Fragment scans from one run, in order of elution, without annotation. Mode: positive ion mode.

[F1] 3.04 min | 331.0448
331.045 56
317.024 4
316.021 49
300.023 10
299.018 100
271.023 16

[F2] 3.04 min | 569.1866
185.080 8
184.073 19
182.053 4
181.049 100
170.053 3
169.049 24
153.055 5

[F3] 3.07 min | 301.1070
301.106 5
273.112 11
269.080 32
254.057 4
241.086 11
237.055 3
213.090 6
209.059 7
181.064 8
178.058 5
177.054 100
151.039 28
149.060 51
137.059 9
133.101 4
121.101 4
109.101 7
95.086 4
93.070 4
69.034 4
67.055 4
62.019 7

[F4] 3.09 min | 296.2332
264.207 10
238.191 14
236.212 11
196.181 8
194.165 46
180.149 11
166.134 30
152.118 19
141.126 14
140.118 81
128.118 21
126.103 57
124.087 7
112.087 21
110.072 7
98.097 100
98.072 31
84.081 67
84.056 8
81.070 8
69.070 8
60.056 29

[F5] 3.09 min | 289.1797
289.179 14
272.173 10
271.169 100
253.159 4
243.175 12
243.064 3
229.158 7
225.164 6
211.148 6
203.107 6
189.091 4
187.111 18
173.097 4
169.101 4
159.117 6
149.059 11
133.101 3
121.101 8
107.086 8
97.065 6
95.086 5
64.031 24

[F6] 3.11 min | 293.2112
293.210 10
275.200 10
258.193 10
257.189 100
215.143 12
215.106 10
201.128 24
187.112 57
173.132 11
173.096 14
167.106 15
135.080 13
121.102 10
119.085 11
109.101 11
107.086 13
97.102 32
95.086 18
93.070 10
81.070 11
69.070 16
55.055 10

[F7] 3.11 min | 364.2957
364.295 20
346.284 9
212.175 18
194.165 40
135.117 21
114.092 5
109.101 11
107.086 40
97.065 7
95.086 11
93.070 47
81.070 17
79.055 5
72.056 11
69.070 6
60.056 100

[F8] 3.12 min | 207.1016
207.101 19
190.094 8
189.091 100
184.969 5
161.096 36
105.070 3

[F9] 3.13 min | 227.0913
181.049 15
155.070 25
141.050 4
140.047 100
123.044 19
95.049 21

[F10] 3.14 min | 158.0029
153.956 5
146.961 9
135.945 14
128.951 29
125.003 100
117.960 5
115.964 11
114.972 4
107.951 4
106.992 91
97.008 30
90.948 5
88.969 4
78.997 18
74.938 4
72.938 4
55.935 23

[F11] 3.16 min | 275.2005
275.200 38
257.190 42
239.179 22
229.195 100
173.132 37
159.117 31
149.132 42
147.117 57
145.101 26
135.117 62
135.080 33
135.044 23
133.101 57
121.101 56
119.086 41
109.101 45
107.086 83
105.070 28
97.102 24
95.086 95
93.070 44
81.070 85

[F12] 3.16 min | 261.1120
261.111 66
243.211 24
217.086 80
203.179 15
201.164 13
201.091 54
187.148 16
175.075 100
174.068 20
173.132 12
159.117 10
147.117 13
133.101 10
123.117 13
121.101 15
119.086 14
109.101 16
107.086 19
95.086 22
93.070 10
81.070 13
63.994 26

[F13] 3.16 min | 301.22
284.099 11
283.203 3
283.096 100
268.072 16
255.101 15
203.143 6
199.148 4
151.075 12
137.096 4
121.028 8
107.086 3

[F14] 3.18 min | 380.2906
380.290 78
349.268 9
348.264 100
330.254 40
212.176 20
196.144 40
194.165 24
152.118 9
137.096 14
135.117 13
119.085 6
110.073 24
109.101 30
107.086 10
95.086 5
95.049 7
94.078 5
93.070 25
81.070 16
72.056 10
69.070 5
60.056 36

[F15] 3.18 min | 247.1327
247.133 100
232.109 1
229.122 4
224.927 2
202.131 3
201.127 42
189.091 5
189.054 1
187.113 2
186.928 2
177.091 13
176.083 9
173.132 4
173.096 2
161.096 3
159.080 7
135.080 2
131.085 4
105.070 1
81.070 2

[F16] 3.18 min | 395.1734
395.168 7
312.120 4
311.117 52
233.153 15
182.154 16
99.100 3
98.097 100

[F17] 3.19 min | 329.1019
329.102 10
311.091 19
301.107 7
298.078 8
297.075 100
296.067 10
279.065 28
270.086 5
269.080 23
254.090 5
253.086 35
252.077 6
251.070 6
238.062 26
225.091 23
222.068 11
221.059 13
217.086 5
210.067 10
205.049 21
193.065 5
161.060 27

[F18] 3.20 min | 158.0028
153.956 4
146.961 7
135.945 14
128.951 28
125.003 100
117.960 5
115.964 9
114.972 3
107.951 4
106.992 93
97.008 30
90.948 5
88.969 4
78.997 19
74.938 4
72.938 4
55.935 23

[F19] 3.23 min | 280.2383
280.238 58
234.951 5
221.115 4
212.176 21
153.127 78
149.024 34
135.117 66
133.101 4
129.121 4
128.118 100
109.102 11
107.086 22
97.065 4
95.086 14
93.070 41
83.086 6
81.070 45
79.055 4
71.050 43
69.070 22
61.011 5
60.056 85

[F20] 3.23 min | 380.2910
380.290 40
362.280 3
348.264 9
322.249 3
262.228 4
212.176 8
210.160 4
194.165 4
192.150 4
150.128 4
140.118 100
123.092 4
112.087 4
109.101 6
107.086 7
98.097 32
93.070 6
86.072 5
81.070 8
72.056 7
65.000 5
60.056 14

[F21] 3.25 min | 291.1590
291.158 5
249.112 9
231.138 49
231.104 5
213.127 8
204.146 9
203.143 100
189.127 5
189.091 5
185.132 18
173.096 12
171.117 8
171.080 3
170.108 4
161.096 12
145.101 6
143.085 6
133.101 4
131.085 3
93.070 3

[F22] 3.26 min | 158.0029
153.956 5
146.961 8
135.945 14
128.951 28
125.003 100
117.960 6
115.964 13
107.951 4
106.992 95
97.008 32
90.948 5
88.969 3
78.997 18
74.938 4
72.938 4
55.935 24

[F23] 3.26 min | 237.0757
237.075 100
223.055 3
222.052 42
205.045 3
204.041 42
176.047 4

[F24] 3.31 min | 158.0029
153.956 4
146.961 8
135.945 12
128.951 26
125.002 100
117.960 5
115.964 10
107.951 5
106.992 95
97.008 32
90.948 5
88.969 4
78.997 18
74.938 4
72.938 4
55.935 23

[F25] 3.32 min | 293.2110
293.211 30
275.200 37
257.190 39
201.127 20
177.127 20
167.106 100
159.117 21
145.102 18
139.075 20
133.101 22
125.096 39
121.101 26
119.086 19
109.101 30
109.065 20
107.086 41
105.070 24
95.086 28
93.070 23
81.070 39
69.070 22
67.055 19

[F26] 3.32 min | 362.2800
362.280 100
344.269 23
212.176 19
210.160 46
194.165 18
151.112 88
135.117 20
133.101 23
123.117 33
109.101 26
109.065 61
107.086 53
105.070 16
95.086 22
95.050 17
93.070 61
81.070 52
72.056 15
69.034 41
67.055 16
64.896 20
60.056 78

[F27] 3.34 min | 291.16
291.158 8
232.141 4
231.138 54
213.128 8
204.147 6
203.143 100
189.127 5
189.091 8
185.132 5
173.096 12
171.117 8
161.096 9
147.080 4
145.101 6
143.085 4
133.101 3
121.065 4
119.085 3

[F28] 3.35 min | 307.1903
289.180 32
271.169 34
243.174 100
229.158 12
225.164 26
201.164 38
199.148 15
189.127 8
161.132 19
147.117 9
145.101 15
135.081 17
133.101 38
123.080 12
121.101 12
121.065 9
119.086 11
107.086 10
105.070 13
95.086 11
93.070 13
81.070 12

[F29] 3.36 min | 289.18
289.180 36
271.169 28
243.174 100
229.158 12
225.163 29
201.164 36
199.148 12
185.132 15
161.132 28
161.096 13
147.117 16
145.101 23
135.081 19
133.101 70
123.080 15
121.101 15
119.086 14
107.086 24
105.070 16
95.086 16
93.070 12
81.070 20

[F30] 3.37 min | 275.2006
275.201 79
257.190 32
229.195 31
159.117 37
147.117 62
145.101 47
135.117 27
135.080 29
133.101 100
131.086 36
121.101 60
119.086 67
109.102 28
107.086 51
105.070 63
95.086 57
93.070 49
91.055 49
81.070 54
79.055 33
69.071 27
67.055 25

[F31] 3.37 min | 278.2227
278.222 19
210.160 19
149.023 5
142.097 24
125.071 22
124.087 5
111.092 5
100.076 12
81.070 3
69.070 100

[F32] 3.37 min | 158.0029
153.956 5
146.961 7
135.945 13
128.951 27
125.003 100
117.960 6
115.964 12
107.951 4
106.992 95
97.008 33
90.948 4
88.969 3
78.998 18
74.938 4
72.938 3
55.935 21

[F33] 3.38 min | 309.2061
273.185 13
245.190 39
231.174 10
227.179 64
203.179 26
201.163 9
185.132 11
171.117 22
159.117 9
157.101 14
145.101 20
137.096 14
135.117 8
133.101 9
131.085 10
121.101 100
119.086 19
107.086 18
95.086 24
93.070 11
85.065 19
81.070 21

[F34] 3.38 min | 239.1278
180.110 6
179.106 100
162.099 3
161.096 58
151.112 6
137.096 4
137.060 4
135.117 39
134.104 3
133.101 60
123.044 3
121.065 14
119.086 4
109.101 4
107.086 54
105.070 6
93.070 23
91.055 3
59.050 3

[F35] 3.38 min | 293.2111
293.211 41
275.200 37
167.107 30
153.091 29
145.101 32
135.117 31
133.101 49
131.086 33
121.101 68
119.086 41
109.101 52
107.086 55
105.070 28
95.086 85
93.070 70
91.055 30
83.086 35
81.070 100
79.055 47
69.070 42
67.055 75
60.056 26

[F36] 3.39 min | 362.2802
362.280 48
344.270 12
212.176 12
210.160 31
202.051 11
151.112 100
135.117 10
133.101 18
123.117 27
123.081 11
109.102 19
109.065 54
107.086 64
97.065 13
95.086 11
95.050 11
93.070 57
87.044 12
81.070 35
72.056 11
69.034 60
60.056 48

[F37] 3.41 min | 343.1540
312.133 8
311.127 57
297.111 25
293.117 36
284.104 8
278.093 15
267.101 10
266.091 8
265.122 11
265.086 59
261.091 19
237.092 10
233.095 16
181.049 12
175.075 39
163.075 17
161.060 100
137.060 20
133.065 12
131.049 15
105.070 9
81.070 28

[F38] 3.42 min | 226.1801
226.180 31
181.159 16
180.174 100
163.148 51
125.096 14
124.112 19
121.101 49
114.091 14
111.080 19
107.086 47
100.076 16
97.102 48
97.065 21
95.086 55
93.070 29
83.086 78
81.070 66
79.055 14
69.070 31
67.055 33
57.071 24
55.055 22

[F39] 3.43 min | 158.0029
153.956 5
146.961 7
135.945 12
128.951 26
125.003 100
117.960 5
115.964 11
107.951 4
106.992 100
97.008 30
90.948 4
88.969 4
78.997 18
74.938 4
72.938 3
55.935 20

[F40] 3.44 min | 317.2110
317.209 19
299.200 17
271.169 31
199.148 17
197.132 17
185.133 14
159.117 19
147.117 24
145.101 15
135.116 16
133.101 22
123.080 60
121.101 15
119.086 31
111.081 100
111.044 22
109.101 17
107.086 25
105.070 14
95.086 30
93.070 20
81.070 14

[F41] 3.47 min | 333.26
315.018 23
297.053 8
287.023 21
279.041 16
253.025 8
251.046 13
243.065 6
225.031 17
224.059 5
223.051 5
221.080 16
220.073 13
219.065 4
215.070 4
206.056 5
205.049 25
192.073 8
191.070 100
189.091 4
109.101 4
95.086 4
81.070 4

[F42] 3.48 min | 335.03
335.026 100
317.015 18
299.049 3
297.052 3
289.020 14
281.038 3
279.042 4
255.023 3
253.048 4
251.048 5
243.066 4
233.080 3
227.028 6
225.031 7
221.080 12
220.072 9
215.070 3
206.055 6
205.049 20
192.073 10
191.070 68
188.083 3

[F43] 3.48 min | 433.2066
217.107 9
173.081 19
156.074 5
155.070 100
129.055 4
127.075 6
111.044 23
101.060 3
83.050 10
55.055 7

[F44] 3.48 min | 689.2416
689.240 25
407.144 10
353.138 5
297.111 6
247.093 11
246.086 100
245.061 27
244.070 62
243.048 11
227.053 40
199.058 14
185.057 42
185.042 7
163.075 20
161.060 9
159.041 10
141.052 11
131.049 27
95.010 21
79.016 5
63.959 31
63.955 14

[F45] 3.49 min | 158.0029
153.956 4
146.961 6
135.945 13
128.951 25
125.003 100
117.960 6
115.964 13
114.972 3
107.951 4
106.992 92
97.008 30
90.948 5
88.969 3
78.998 18
74.938 5
72.938 3
55.935 20

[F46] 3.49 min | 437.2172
215.143 30
197.132 7
188.151 8
187.148 100
146.104 3
145.101 58
63.970 7

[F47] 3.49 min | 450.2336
433.206 3
389.181 4
217.107 14
173.081 20
156.073 4
155.070 100
111.044 13
83.049 3

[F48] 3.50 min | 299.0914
299.091 100
285.071 2
284.068 17
282.084 4
281.080 39
271.094 3
270.088 2
256.072 9
253.085 2
240.078 3
239.070 3
205.050 3
121.028 6
81.070 1

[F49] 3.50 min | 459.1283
367.081 31
263.054 8
252.100 9
245.044 47
210.088 16
209.081 30
207.028 18
205.049 33
193.086 10
192.078 46
191.070 12
181.086 19
177.054 13
167.070 9
161.060 100
161.024 8
160.052 26
149.059 16
133.065 14
132.057 33
131.049 15
105.070 8

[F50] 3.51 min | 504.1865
368.083 16
367.081 98
263.056 5
252.099 25
245.044 48
210.087 5
209.081 48
207.029 16
205.050 29
193.086 17
192.078 60
191.070 23
181.085 19
180.078 4
179.070 5
177.055 10
161.060 100
160.052 16
149.060 12
132.057 14
131.049 9
105.070 4

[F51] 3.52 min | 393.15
393.151 14
277.101 9
276.096 100
261.073 8
189.052 9
150.026 6
149.023 10
93.070 3
86.035 5

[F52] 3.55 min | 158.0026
153.955 4
146.961 7
135.945 12
128.951 25
125.002 100
117.959 5
115.964 12
107.950 4
106.992 95
97.008 30
90.948 4
88.969 3
78.997 20
74.938 4
72.937 3
55.935 20

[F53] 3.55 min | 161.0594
161.059 46
138.034 6
134.068 4
133.101 15
133.065 100
132.057 3
119.957 12
119.085 23
115.054 6
106.073 6
105.070 93
104.062 4
91.054 5
79.055 6
55.018 4

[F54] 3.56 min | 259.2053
259.205 100
241.195 43
231.210 31
199.148 22
187.148 29
185.132 41
175.148 44
173.132 62
171.117 28
161.132 36
157.101 24
149.132 47
147.117 50
145.101 32
121.101 27
119.086 33
109.101 32
107.086 38
105.070 31
95.086 43
81.070 40
69.070 31

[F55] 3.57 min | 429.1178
337.071 30
263.054 8
245.044 38
222.088 10
219.029 10
209.044 7
207.028 26
205.049 56
180.077 18
179.070 48
163.075 16
162.067 55
161.060 15
161.023 9
151.075 15
150.068 7
147.044 15
145.065 9
137.060 15
131.049 100
130.041 10
119.049 7

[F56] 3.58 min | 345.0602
345.060 70
331.040 8
330.037 94
329.029 7
315.013 12
314.039 13
313.034 100
312.026 3
301.034 4
285.039 13

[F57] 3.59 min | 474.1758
387.106 14
369.097 7
338.074 17
337.070 100
263.054 7
245.044 24
222.088 16
209.044 8
207.028 22
205.049 38
180.077 7
179.070 37
163.075 21
162.067 97
161.059 32
147.044 8
145.065 7
137.060 7
133.065 11
131.049 53
130.041 7
105.070 7

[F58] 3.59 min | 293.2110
275.200 29
257.189 29
247.096 45
229.195 64
221.154 19
203.143 58
185.132 16
175.148 100
173.133 33
159.117 76
147.117 31
135.117 22
133.101 24
121.101 31
119.086 26
109.102 14
107.086 30
105.070 13
95.086 43
93.070 22
81.070 34
69.070 15

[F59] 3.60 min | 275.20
275.200 88
257.189 55
229.195 100
175.148 21
173.132 47
159.117 58
149.133 25
147.117 44
145.101 34
135.117 55
133.101 52
123.117 24
121.101 74
119.086 45
109.101 43
107.086 83
105.070 29
95.086 73
93.070 35
83.086 28
83.050 35
81.070 44

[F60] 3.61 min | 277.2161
277.216 100
259.205 57
241.195 34
203.143 14
201.163 15
175.148 28
161.132 38
149.096 27
145.101 15
135.117 57
135.081 27
133.101 17
123.117 28
121.101 93
119.086 29
109.101 46
107.086 31
105.070 21
95.086 34
93.070 22
83.050 77
81.070 27

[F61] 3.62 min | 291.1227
291.123 33
250.115 8
249.112 100
232.106 5
231.101 68
221.117 6
219.101 5
216.078 25
213.127 6
204.078 11
199.075 9
198.068 10
189.091 12
187.075 27
171.080 15
170.072 18
161.096 7
159.080 23
157.064 5
143.085 7
131.086 9
121.101 6

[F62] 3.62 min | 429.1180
337.070 66
309.075 7
245.043 18
209.044 8
207.029 20
205.049 29
180.077 9
179.070 24
163.075 16
162.067 100
161.060 25
151.075 12
149.060 8
147.044 19
145.065 17
137.060 8
131.049 72
130.041 11
107.086 7
105.070 10
95.086 8
93.070 8

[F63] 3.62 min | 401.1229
233.044 3
223.060 7
207.029 5
195.098 6
194.094 100
193.086 10
179.070 11
178.062 5
165.054 13
163.075 5
161.060 8
147.044 7
133.065 8
133.028 5
105.070 5

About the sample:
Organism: Euphorbiaceae
MS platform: Q-Exactive Plus
Preparation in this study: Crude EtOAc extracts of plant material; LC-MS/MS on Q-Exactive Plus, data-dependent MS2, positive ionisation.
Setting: New Caledonia
Material: plant crude extract
Method: Q-Exactive Plus, ddMS2, positive mode
Extract: ethyl acetate
Dataset: New Caledonian Euphorbiaceae part2
Accession: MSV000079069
